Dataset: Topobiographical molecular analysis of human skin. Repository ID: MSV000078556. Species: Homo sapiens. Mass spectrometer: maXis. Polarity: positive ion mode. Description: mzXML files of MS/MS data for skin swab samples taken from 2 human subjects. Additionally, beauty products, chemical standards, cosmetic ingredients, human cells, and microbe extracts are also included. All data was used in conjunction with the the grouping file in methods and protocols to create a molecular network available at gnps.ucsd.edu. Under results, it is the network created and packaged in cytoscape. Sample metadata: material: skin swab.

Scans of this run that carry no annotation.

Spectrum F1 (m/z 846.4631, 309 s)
No.,mz,INTENSITY
1,119.0853,35
2,120.0893,10
3,135.0799,19
4,281.1400,6
5,415.2101,100
6,416.2141,25
7,417.2179,5
8,432.2372,26
9,433.2440,5
10,437.1921,79

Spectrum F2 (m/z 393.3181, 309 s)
No.,mz,INTENSITY
1,117.0672,40
2,126.0502,61
3,149.0236,64
4,215.1716,39
5,223.1373,40
6,235.1137,40
7,290.2440,78
8,321.7496,42
9,326.9917,49
10,335.3019,100

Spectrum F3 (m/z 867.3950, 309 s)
No.,mz,INTENSITY
1,268.2629,7
2,393.3086,4
3,415.2071,4
4,451.2644,4
5,452.2663,4
6,453.1673,100
7,454.1682,38
8,455.1678,13
9,455.2810,5
10,456.1733,6

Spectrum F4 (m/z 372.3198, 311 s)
No.,mz,INTENSITY
1,209.1898,4
2,210.1952,1
3,227.2001,3
4,268.2634,100
5,269.2669,19
6,270.2697,3
7,311.2205,20
8,312.2250,5
9,313.2376,6
10,370.2943,72

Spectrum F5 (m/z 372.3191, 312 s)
No.,mz,INTENSITY
1,144.1013,3
2,209.1873,6
3,227.1974,4
4,268.2626,67
5,269.2644,17
6,311.2196,25
7,312.2242,4
8,313.2350,12
9,314.2369,6
10,370.2938,100

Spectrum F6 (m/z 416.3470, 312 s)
No.,mz,INTENSITY
1,105.0678,9
2,117.0650,16
3,119.0859,38
4,120.0896,15
5,238.1169,9
6,261.9393,10
7,269.0302,10
8,271.0689,9
9,360.2804,12
10,414.3194,100

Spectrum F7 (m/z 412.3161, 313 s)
No.,mz,INTENSITY
1,91.0544,26
2,95.0866,43
3,119.0855,100
4,143.0833,24
5,145.0520,23
6,173.1278,28
7,231.0132,24
8,360.7069,24
9,388.2726,26
10,395.2337,24

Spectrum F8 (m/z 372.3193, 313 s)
No.,mz,INTENSITY
1,114.0622,5
2,211.2062,10
3,255.1621,5
4,268.2628,100
5,269.2650,17
6,311.2206,15
7,313.2348,32
8,314.2419,6
9,323.2741,5
10,370.2933,74

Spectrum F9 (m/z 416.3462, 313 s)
No.,mz,INTENSITY
1,105.0331,6
2,119.0844,35
3,120.0870,6
4,133.0605,7
5,170.0028,6
6,203.1000,7
7,339.2560,9
8,341.2914,7
9,399.2278,8
10,414.3195,100

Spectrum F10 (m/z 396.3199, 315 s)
No.,mz,INTENSITY
1,105.0363,26
2,125.0971,27
3,177.0898,100
4,178.0940,60
5,252.2300,27
6,273.1685,29
7,316.0090,27
8,337.2376,27
9,354.9493,28
10,394.2961,70

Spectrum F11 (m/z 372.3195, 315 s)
No.,mz,INTENSITY
1,144.0988,7
2,209.1098,5
3,267.1845,4
4,268.2643,17
5,269.2605,11
6,311.2202,13
7,313.2364,37
8,314.2421,6
9,359.8919,4
10,370.2953,100

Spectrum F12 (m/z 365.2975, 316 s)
No.,mz,INTENSITY
1,97.0646,69
2,97.0959,79
3,115.1103,100
4,117.0918,79
5,139.1136,79
6,244.9360,76
7,272.0683,72
8,275.2012,72
9,289.1175,79
10,327.3263,83

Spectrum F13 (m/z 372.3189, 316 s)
No.,mz,INTENSITY
1,97.0704,7
2,183.2094,12
3,211.2028,11
4,212.2096,9
5,229.2152,9
6,268.2626,34
7,313.2364,100
8,314.2398,16
9,357.2201,8
10,370.2928,87

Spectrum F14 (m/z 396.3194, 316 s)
No.,mz,INTENSITY
1,123.1236,25
2,132.0785,19
3,133.0996,44
4,145.1026,23
5,161.1268,20
6,165.1312,20
7,217.1983,25
8,235.2052,26
9,347.9423,23
10,394.2954,100

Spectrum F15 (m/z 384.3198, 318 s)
No.,mz,INTENSITY
1,115.1123,30
2,157.1591,26
3,173.1534,65
4,201.0922,29
5,214.9954,26
6,284.3035,60
7,325.2368,100
8,360.2558,26
9,363.1828,32
10,365.2910,30

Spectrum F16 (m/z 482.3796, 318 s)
No.,mz,INTENSITY
1,102.0995,9
2,157.1226,100
3,175.1313,14
4,215.1630,53
5,216.1748,13
6,233.1749,10
7,273.2025,13
8,291.2108,10
9,309.2303,9
10,465.3405,70

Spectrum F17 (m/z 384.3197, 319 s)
No.,mz,INTENSITY
1,115.1099,30
2,171.1376,20
3,173.1525,50
4,205.1868,18
5,241.2287,17
6,325.2335,100
7,326.2291,18
8,327.1104,21
9,340.9318,23
10,365.2916,24

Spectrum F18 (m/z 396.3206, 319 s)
No.,mz,INTENSITY
1,93.0734,93
2,109.1021,81
3,161.1395,78
4,218.9960,81
5,251.1449,81
6,281.1745,81
7,326.2085,96
8,328.2693,100
9,344.0887,93
10,365.8263,85

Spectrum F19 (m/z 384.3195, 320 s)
No.,mz,INTENSITY
1,205.1960,12
2,223.2066,10
3,241.2148,10
4,261.0906,13
5,323.2183,12
6,324.2250,12
7,325.2355,100
8,326.2390,9
9,353.9760,9
10,382.2982,22

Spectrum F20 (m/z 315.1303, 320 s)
No.,mz,INTENSITY
1,105.0341,36
2,106.0380,8
3,106.0851,5
4,121.1068,3
5,127.1535,3
6,149.0594,100
7,150.0636,17
8,157.0919,3
9,163.0861,3
10,249.1858,4

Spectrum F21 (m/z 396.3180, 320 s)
No.,mz,INTENSITY
1,133.1019,10
2,144.1024,12
3,207.2080,13
4,235.2020,14
5,294.2803,13
6,313.0366,12
7,337.1000,16
8,337.2359,100
9,338.2383,25
10,394.2971,14

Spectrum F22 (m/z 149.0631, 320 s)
No.,mz,INTENSITY
1,93.0351,1
2,105.0332,36
3,106.0378,4
4,132.0031,1
5,149.0594,100

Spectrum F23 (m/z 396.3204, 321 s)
No.,mz,INTENSITY
1,95.0847,4
2,144.1011,7
3,177.0899,5
4,179.1808,4
5,235.2039,11
6,236.2048,4
7,294.2751,5
8,337.2367,100
9,338.2385,18
10,394.2948,4

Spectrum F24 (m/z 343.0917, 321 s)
No.,mz,INTENSITY
1,105.0324,100
2,106.0357,14
3,149.0592,87
4,150.0652,13
5,150.9870,14
6,163.0735,39
7,240.2308,16
8,267.0163,20
9,283.0249,16
10,341.0893,16

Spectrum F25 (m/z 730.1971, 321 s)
No.,mz,INTENSITY
1,105.0307,17
2,149.0584,32
3,179.0055,12
4,197.0111,11
5,413.2799,12
6,416.0668,60
7,417.0747,19
8,434.0741,100
9,435.0820,21
10,436.0761,12

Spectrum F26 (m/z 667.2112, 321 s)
No.,mz,INTENSITY
1,105.0324,11
2,147.0776,5
3,149.0599,12
4,199.1292,6
5,353.0788,100
6,354.0800,25
7,355.0797,21
8,356.1639,5
9,520.2423,7
10,665.4749,6

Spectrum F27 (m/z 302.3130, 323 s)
No.,mz,INTENSITY
1,104.0717,8
2,115.0667,9
3,149.0589,9
4,240.2478,10
5,266.2871,28
6,267.1999,9
7,282.2773,21
8,284.2934,55
9,285.2975,25
10,300.2871,100

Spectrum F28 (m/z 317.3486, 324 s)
No.,mz,INTENSITY
1,105.0333,14
2,106.0360,4
3,106.0840,4
4,149.0592,100
5,149.0978,2
6,150.0632,24
7,261.1100,3
8,279.2318,3
9,282.2893,3
10,298.3069,3

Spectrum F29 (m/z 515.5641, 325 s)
No.,mz,INTENSITY
1,109.1022,2
2,147.0367,2
3,150.0705,3
4,209.1118,2
5,240.2665,3
6,258.2788,100
7,259.2819,20
8,260.2819,4
9,295.1937,2
10,418.1089,3

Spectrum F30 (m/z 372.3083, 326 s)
No.,mz,INTENSITY
1,121.0325,5
2,127.0796,5
3,144.1031,4
4,153.0983,4
5,246.2322,5
6,313.2405,22
7,314.2400,7
8,355.3541,5
9,370.2895,10
10,372.3103,100

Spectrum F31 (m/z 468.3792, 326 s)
No.,mz,INTENSITY
1,109.1010,20
2,141.0165,47
3,159.0266,22
4,161.1351,16
5,177.0385,20
6,257.2248,100
7,258.2288,35
8,288.1448,16
9,307.2617,36
10,409.2894,22

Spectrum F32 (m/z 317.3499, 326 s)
No.,mz,INTENSITY
1,105.0337,38
2,149.0594,100
3,150.0639,23
4,161.1294,14
5,171.9710,14
6,173.1253,14
7,207.1681,20
8,258.2298,13
9,258.2757,16
10,264.2420,12

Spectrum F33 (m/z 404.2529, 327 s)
No.,mz,INTENSITY
1,107.0486,8
2,135.0798,15
3,173.0941,7
4,191.1058,100
5,192.1111,11
6,237.1485,61
7,238.1505,13
8,239.1494,6
9,245.1383,7
10,369.1987,6

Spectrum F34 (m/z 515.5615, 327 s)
No.,mz,INTENSITY
1,161.0966,5
2,241.2751,6
3,258.2794,100
4,259.2811,20
5,311.1893,6
6,345.2036,5
7,350.2344,5
8,473.2438,11
9,474.2533,7
10,513.3649,6

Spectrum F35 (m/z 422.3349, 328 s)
No.,mz,INTENSITY
1,161.1369,52
2,184.9915,68
3,263.0023,52
4,297.2122,55
5,337.0772,60
6,365.2676,52
7,383.1111,58
8,393.3468,80
9,404.8048,100
10,414.7858,55

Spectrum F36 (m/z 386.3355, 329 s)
No.,mz,INTENSITY
1,91.0514,1
2,191.1064,2
3,223.2046,6
4,224.2101,2
5,237.1476,2
6,241.2147,6
7,325.2380,31
8,326.2395,8
9,327.2482,5
10,384.3103,100

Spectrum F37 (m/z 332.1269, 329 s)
No.,mz,INTENSITY
1,105.0324,20
2,149.0596,100
3,150.0603,18
4,190.9992,9
5,223.0628,36
6,224.0599,10
7,225.0415,29
8,227.0235,8
9,299.0642,8
10,300.0639,14

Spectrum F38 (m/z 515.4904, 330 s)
No.,mz,INTENSITY
1,147.0486,5
2,226.2187,5
3,257.1128,8
4,257.7252,6
5,258.2412,100
6,258.2762,21
7,259.2457,27
8,260.2496,10
9,261.1103,8
10,274.9584,5

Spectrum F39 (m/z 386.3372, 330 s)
No.,mz,INTENSITY
1,223.2048,10
2,227.1291,16
3,245.1429,10
4,305.1062,9
5,325.2372,51
6,327.2529,9
7,341.1336,16
8,359.1397,10
9,371.2408,15
10,384.3086,100

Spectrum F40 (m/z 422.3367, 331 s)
No.,mz,INTENSITY
1,119.0851,100
2,123.1171,66
3,129.0752,39
4,133.0996,39
5,210.9221,47
6,239.1529,39
7,241.1176,44
8,249.1953,41
9,279.2375,41
10,420.2743,42

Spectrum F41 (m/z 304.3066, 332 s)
No.,mz,INTENSITY
1,91.0539,47
2,108.0725,31
3,123.0528,47
4,123.1171,45
5,135.1165,39
6,164.0804,37
7,178.0463,32
8,202.1680,32
9,212.2375,53
10,302.3033,100

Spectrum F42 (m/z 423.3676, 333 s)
No.,mz,INTENSITY
1,110.0699,3
2,113.9795,2
3,124.0476,2
4,177.1243,3
5,231.9360,3
6,252.9368,3
7,283.1784,3
8,320.2943,100
9,321.2971,18
10,386.2854,3

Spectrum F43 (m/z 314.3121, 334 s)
No.,mz,INTENSITY
1,105.0346,10
2,149.0588,12
3,163.1496,4
4,218.8901,4
5,266.2822,8
6,278.2808,6
7,279.2874,5
8,296.2937,100
9,297.2971,23
10,299.0543,4

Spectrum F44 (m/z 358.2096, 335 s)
No.,mz,INTENSITY
1,105.0342,16
2,117.0893,7
3,161.0937,10
4,163.0742,43
5,191.1068,100
6,192.1087,11
7,253.1150,8
8,282.2759,7
9,287.8412,9
10,341.9459,7

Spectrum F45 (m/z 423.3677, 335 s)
No.,mz,INTENSITY
1,144.1030,10
2,158.9673,11
3,219.8590,9
4,297.0034,11
5,320.2918,100
6,321.3020,22
7,321.3470,9
8,357.9185,11
9,364.2615,9
10,385.3560,12

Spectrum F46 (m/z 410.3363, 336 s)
No.,mz,INTENSITY
1,144.1032,10
2,193.1968,3
3,221.2221,3
4,231.2085,5
5,249.2216,4
6,305.1515,3
7,325.1475,3
8,351.2527,100
9,352.2567,20
10,353.2575,5

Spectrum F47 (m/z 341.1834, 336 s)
No.,mz,INTENSITY
1,105.0343,16
2,105.0667,15
3,107.0484,38
4,135.0795,22
5,145.0640,20
6,163.0755,18
7,173.0950,27
8,191.1069,100
9,192.1080,18
10,325.1429,41

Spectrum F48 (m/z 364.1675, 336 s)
No.,mz,INTENSITY
1,105.0332,71
2,135.0865,66
3,164.0779,100
4,285.2767,57
5,313.1354,66
6,318.9352,60
7,322.9100,69
8,323.1565,57
9,341.1298,100
10,361.7313,69

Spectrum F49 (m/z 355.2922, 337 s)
No.,mz,INTENSITY
1,107.0489,17
2,117.0705,7
3,135.0802,19
4,161.0956,12
5,191.1062,100
6,245.2286,7
7,246.2291,8
8,263.2344,11
9,296.2090,6
10,337.2724,20

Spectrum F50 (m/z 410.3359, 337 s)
No.,mz,INTENSITY
1,95.0856,4
2,144.0996,4
3,224.1364,4
4,249.2199,9
5,267.2346,6
6,350.7033,4
7,351.2523,100
8,352.2536,20
9,353.2549,5
10,378.7497,3

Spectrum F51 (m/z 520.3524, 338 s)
No.,mz,INTENSITY
1,104.1068,51
2,115.0790,28
3,124.9981,54
4,157.1221,79
5,163.0705,33
6,184.0714,100
7,185.0701,27
8,215.1649,48
9,502.3289,27
10,507.5065,32

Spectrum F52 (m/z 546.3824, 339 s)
No.,mz,INTENSITY
1,126.0619,28
2,227.1318,29
3,279.1525,29
4,309.1165,30
5,331.2105,33
6,357.2794,30
7,366.2032,28
8,503.3175,100
9,507.2825,28
10,543.3246,42

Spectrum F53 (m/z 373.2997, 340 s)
No.,mz,INTENSITY
1,95.0845,14
2,119.0851,10
3,245.2268,30
4,246.2357,13
5,263.2353,100
6,264.2379,16
7,265.2448,10
8,337.2718,39
9,355.2834,81
10,356.2866,23

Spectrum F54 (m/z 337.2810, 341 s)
No.,mz,INTENSITY
1,167.1404,100
2,189.1246,81
3,196.0551,73
4,221.0929,77
5,236.0782,96
6,263.2421,96
7,281.2446,96
8,283.1696,81
9,297.7267,81
10,335.1877,81

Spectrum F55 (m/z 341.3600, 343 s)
No.,mz,INTENSITY
1,105.0334,31
2,106.0320,22
3,109.0627,21
4,163.0767,65
5,164.0744,21
6,230.1591,21
7,240.2283,29
8,296.2932,100
9,297.2940,26
10,334.2582,21

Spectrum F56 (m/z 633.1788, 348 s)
No.,mz,INTENSITY
1,119.0849,10
2,307.0912,100
3,308.0948,13
4,337.1105,13
5,349.0618,40
6,350.0592,24
7,415.2433,10
8,467.3303,15
9,614.4749,11
10,631.4620,12

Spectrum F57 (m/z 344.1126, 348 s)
No.,mz,INTENSITY
1,105.0345,12
2,152.0602,14
3,163.0759,25
4,233.0329,7
5,242.0754,8
6,312.0734,7
7,327.0770,100
8,328.0779,19
9,341.3530,13
10,342.3517,11

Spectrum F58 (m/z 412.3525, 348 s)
No.,mz,INTENSITY
1,109.1000,41
2,129.0797,38
3,275.1793,41
4,323.1348,38
5,351.0830,40
6,353.2692,100
7,354.2685,59
8,355.2639,40
9,405.2609,44
10,410.3256,49

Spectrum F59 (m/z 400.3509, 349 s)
No.,mz,INTENSITY
1,158.9989,9
2,239.2389,12
3,296.2935,52
4,297.2979,21
5,329.9248,9
6,339.2513,17
7,340.2574,12
8,341.2682,61
9,342.2663,11
10,398.3252,100

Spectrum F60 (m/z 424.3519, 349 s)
No.,mz,INTENSITY
1,133.1019,100
2,157.0645,81
3,157.1218,93
4,174.1469,89
5,202.1650,81
6,206.1847,85
7,215.0333,85
8,280.2252,85
9,309.1967,93
10,358.2343,85
